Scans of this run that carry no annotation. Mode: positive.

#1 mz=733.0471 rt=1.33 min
622.029 999
644.015 485
377.014 340
131.003 256
623.042 158
149.014 146
397.034 110
641.003 80
167.020 76
499.994 66

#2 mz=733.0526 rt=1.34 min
622.022 999
377.017 975
644.011 685
149.014 588
167.025 301
386.023 279
115.038 218
641.002 176
645.011 174
131.000 164

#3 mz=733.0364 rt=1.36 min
622.031 999
377.016 378
644.009 326
130.997 132
602.033 109
623.025 90
641.014 87
149.013 78
624.047 78
297.989 74

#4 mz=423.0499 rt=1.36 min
377.016 999
167.024 426
185.030 353
246.924 345
372.824 330
131.002 316
167.004 287
327.383 250
271.933 242
329.001 242

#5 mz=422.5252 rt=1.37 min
377.017 999
167.023 403
149.014 350
241.944 251
130.999 245
393.982 228
165.004 199
339.958 199
353.954 181
376.423 181

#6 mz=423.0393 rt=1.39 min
131.002 999
149.012 961
167.023 681
386.009 430
313.202 383
371.959 364
265.094 336
377.020 336
175.941 318
331.224 318

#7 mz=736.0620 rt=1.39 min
622.030 999
644.005 679
377.018 633
167.025 473
623.034 396
149.013 333
641.005 276
130.998 250
650.017 220
386.018 216

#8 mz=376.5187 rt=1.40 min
149.013 999
167.022 712
118.876 366
176.091 346
165.040 317
348.883 297
153.010 277
346.063 277
287.230 267
352.839 267

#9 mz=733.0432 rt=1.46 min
622.025 999
644.011 655
377.020 425
623.038 313
130.999 256
149.011 247
540.001 202
602.018 154
645.009 116
289.952 88

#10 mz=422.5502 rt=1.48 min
131.001 999
167.023 532
377.018 416
149.011 401
260.299 255
367.019 255
374.984 255
236.923 248
298.985 241
413.983 233

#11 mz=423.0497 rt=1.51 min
149.013 999
167.023 726
131.001 584
377.017 358
245.939 311
329.972 311
289.934 283
275.032 273
377.232 273
252.881 254

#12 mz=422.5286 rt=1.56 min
377.020 999
149.014 834
130.998 802
167.028 401
289.956 385
222.859 283
245.938 268
386.012 244
246.962 220
331.970 220

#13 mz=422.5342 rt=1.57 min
377.024 999
131.002 897
149.013 712
386.020 390
290.926 356
247.930 342
232.170 308
245.933 308
229.918 287
212.916 260

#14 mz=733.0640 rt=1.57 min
622.028 999
644.013 345
149.014 300
377.017 228
167.024 191
131.002 125
602.017 118
623.046 112
247.929 74
539.997 74

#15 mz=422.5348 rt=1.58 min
131.002 999
149.011 699
104.986 485
377.025 464
167.026 450
188.008 357
393.966 314
269.930 257
414.969 257
381.339 243

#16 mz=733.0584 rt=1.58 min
622.029 999
602.021 327
377.015 296
641.008 275
386.022 272
644.013 270
149.014 161
378.040 125
131.004 118
678.030 107

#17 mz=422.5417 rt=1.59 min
131.002 999
149.013 846
377.011 813
167.022 619
267.939 300
377.103 266
331.956 253
313.147 226
386.034 226
254.922 213

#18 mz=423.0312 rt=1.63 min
377.026 999
149.011 455
112.989 353
167.018 285
247.940 285
379.458 231
209.939 211
245.976 211
376.971 204
399.303 204

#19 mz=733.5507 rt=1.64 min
622.030 999
644.013 531
377.018 510
131.000 241
149.010 164
167.020 160
223.051 137
540.014 111
623.044 100
541.006 89

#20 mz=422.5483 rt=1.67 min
149.012 999
377.011 807
386.035 778
310.841 509
339.800 480
413.978 423
196.923 375
131.004 346
312.949 346
176.027 327

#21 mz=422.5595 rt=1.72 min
149.012 999
131.004 542
243.943 457
377.019 371
167.020 285
329.962 285
188.992 211
346.831 211
373.960 211
376.668 211

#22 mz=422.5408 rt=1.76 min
167.023 999
149.014 766
131.003 446
331.963 226
386.027 220
98.975 213
290.927 206
115.035 200
413.978 200
317.003 186

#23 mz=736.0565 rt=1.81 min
622.026 999
644.013 488
149.011 217
377.019 193
623.028 138
602.035 122
490.943 99
645.009 95
641.003 92
137.116 90

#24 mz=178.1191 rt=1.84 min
178.122 999
149.013 384
119.048 379
130.998 114
150.021 77
135.961 70
114.974 66
99.001 64
116.928 59
155.976 54

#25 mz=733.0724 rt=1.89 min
622.030 999
377.015 403
644.009 227
149.013 211
167.023 188
641.011 176
602.029 137
540.003 90
621.941 86
131.002 80

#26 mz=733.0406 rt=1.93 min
622.029 999
377.017 401
644.005 270
623.027 189
539.995 110
562.014 108
602.021 104
376.758 99
558.012 95
423.046 92

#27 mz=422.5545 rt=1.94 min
377.022 999
167.025 643
131.000 553
149.015 530
415.966 394
311.947 363
287.953 356
112.995 318
229.925 310
241.949 257

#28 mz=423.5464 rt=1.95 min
131.003 999
167.023 920
377.013 842
386.038 539
212.904 517
149.013 483
206.973 438
202.984 415
317.017 415
230.962 359

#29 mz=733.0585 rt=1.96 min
622.027 999
377.017 362
644.018 273
623.033 214
602.010 158
223.062 123
522.027 89
149.016 87
469.339 87
395.903 77

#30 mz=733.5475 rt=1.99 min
622.027 999
377.018 585
644.008 571
131.002 374
149.012 228
115.038 183
379.005 174
645.010 171
167.021 160
386.016 146

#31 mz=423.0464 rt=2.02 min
377.020 999
149.013 915
131.002 819
386.021 572
167.022 307
415.970 277
247.932 271
310.012 271
418.974 271
393.976 259

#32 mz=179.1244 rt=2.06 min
119.047 999
167.035 392
91.052 379
133.010 341
102.970 291
157.969 291
175.979 278
166.985 266
171.021 266

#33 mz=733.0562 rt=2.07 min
622.027 999
377.016 508
644.017 207
149.011 193
167.026 149
131.003 130
623.037 71
381.112 68
386.019 67
519.995 66

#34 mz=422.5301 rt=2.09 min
377.022 999
149.014 719
167.024 500
386.019 401
223.059 379
378.016 351
376.971 318
348.691 280
393.970 274
131.005 258

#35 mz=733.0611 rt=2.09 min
622.028 999
644.011 534
377.018 316
376.730 186
131.001 159
115.040 137
640.993 137
601.985 127
393.964 118
602.024 108

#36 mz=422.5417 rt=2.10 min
149.009 999
131.000 941
377.019 715
386.026 326
285.953 279
112.992 231
206.948 231
245.934 216
247.933 216
373.960 216

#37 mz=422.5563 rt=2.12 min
377.018 999
131.001 456
149.010 351
167.022 308
241.948 152
245.945 130
299.872 127
330.092 123
333.956 123
112.999 116

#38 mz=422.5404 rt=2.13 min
377.016 999
149.011 519
167.021 496
131.003 439
386.024 227
375.220 185
378.020 174
348.018 151
100.992 144
343.004 132

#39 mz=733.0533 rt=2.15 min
622.029 999
644.013 519
131.000 243
377.015 232
167.022 191
623.033 172
149.008 149
640.992 131
539.996 122
432.358 117

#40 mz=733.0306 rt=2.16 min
622.027 999
377.017 392
644.011 229
602.021 186
149.012 163
386.028 139
131.003 129
167.022 124
623.031 112
343.878 103

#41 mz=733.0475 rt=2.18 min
622.031 999
377.018 423
130.998 178
644.008 175
623.032 164
477.986 104
149.014 93
376.372 90
429.740 88
640.999 78

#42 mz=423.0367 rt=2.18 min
131.001 999
377.017 884
149.012 624
386.019 595
167.022 400
349.957 300
245.935 275
355.950 230
386.231 195
234.995 175

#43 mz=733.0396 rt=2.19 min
622.030 999
644.004 309
377.019 304
131.003 284
602.019 225
540.007 161
423.045 148
623.027 134
641.004 127
386.017 104

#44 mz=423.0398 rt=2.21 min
167.025 999
386.014 753
377.017 727
131.005 522
272.937 287
387.748 287
395.984 282
98.978 241
247.925 210
342.422 205

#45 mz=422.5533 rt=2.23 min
149.011 999
377.018 560
130.999 255
413.975 240
386.018 219
112.989 214
89.057 178
244.931 168
331.961 168
334.008 163

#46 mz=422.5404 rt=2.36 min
167.024 999
149.013 863
130.999 472
377.025 375
386.024 375
223.052 299
212.924 282
98.971 271
337.996 255
229.916 223

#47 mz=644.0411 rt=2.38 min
602.030 999
640.999 512
641.076 487
277.892 475
244.992 450
443.875 437
284.982 362
571.262 362
177.016 350
544.994 350

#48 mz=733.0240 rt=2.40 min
622.027 999
377.016 475
644.007 171
623.048 126
149.015 105
540.010 104
167.022 81
397.031 81
582.025 62
624.029 60

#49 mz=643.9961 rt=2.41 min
622.033 999
366.430 799
176.858 679
331.175 659
562.502 639
206.969 559
245.035 559
431.940 559
455.989 539
327.268 519

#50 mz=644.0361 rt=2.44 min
602.020 999
622.041 706
291.007 426
479.265 426
640.984 426
225.049 413
345.192 373
392.777 373
452.879 373
298.849 359

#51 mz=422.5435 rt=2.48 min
131.002 999
149.014 712
167.023 481
377.010 453
185.038 431
394.967 338
125.995 316
269.933 316
376.223 223
399.987 223

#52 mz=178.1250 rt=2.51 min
178.124 999
149.013 279
119.049 150
167.032 97
175.098 86
163.000 81
154.944 72
172.953 72
120.002 67
130.996 51

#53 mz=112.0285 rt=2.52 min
112.029 999
99.018 899
93.020 517
84.016 369
94.021 110
88.019 103
107.001 103
97.021 90
109.020 79
98.008 69

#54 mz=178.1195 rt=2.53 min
178.122 999
119.048 254
167.018 232
131.003 160
97.020 112
139.976 91
148.980 91
91.054 77
150.009 67
169.007 67

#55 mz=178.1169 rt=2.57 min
119.049 999
167.024 483
130.999 408
150.012 300
155.976 258
91.054 250
149.013 250
168.951 250
152.986 191
137.018 150

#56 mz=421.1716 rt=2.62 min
421.167 999
131.002 739
149.007 639
167.021 609
376.766 559
415.972 509
247.927 450
269.935 440
377.025 430
331.948 420

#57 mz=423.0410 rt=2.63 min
377.013 999
149.012 593
421.172 510
386.024 324
167.026 225
229.921 221
98.977 216
245.937 212
397.024 212
376.264 177

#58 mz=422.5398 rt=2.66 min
377.011 999
149.016 676
167.024 540
376.750 343
247.934 338
131.004 323
397.027 280
385.001 212
245.942 203
399.054 203

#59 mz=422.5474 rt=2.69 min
149.012 999
131.001 907
377.020 907
386.020 600
167.026 537
397.971 364
376.731 300
397.028 294
185.038 254
376.881 248

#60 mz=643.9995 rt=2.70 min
622.029 999
602.017 886
541.440 773
403.164 679
600.186 584
380.963 566
463.960 566
391.915 547
442.820 528
467.486 528

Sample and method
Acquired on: maXis
Study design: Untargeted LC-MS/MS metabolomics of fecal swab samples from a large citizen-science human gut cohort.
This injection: run type: blank
Dataset: AmericanGut3K dataset
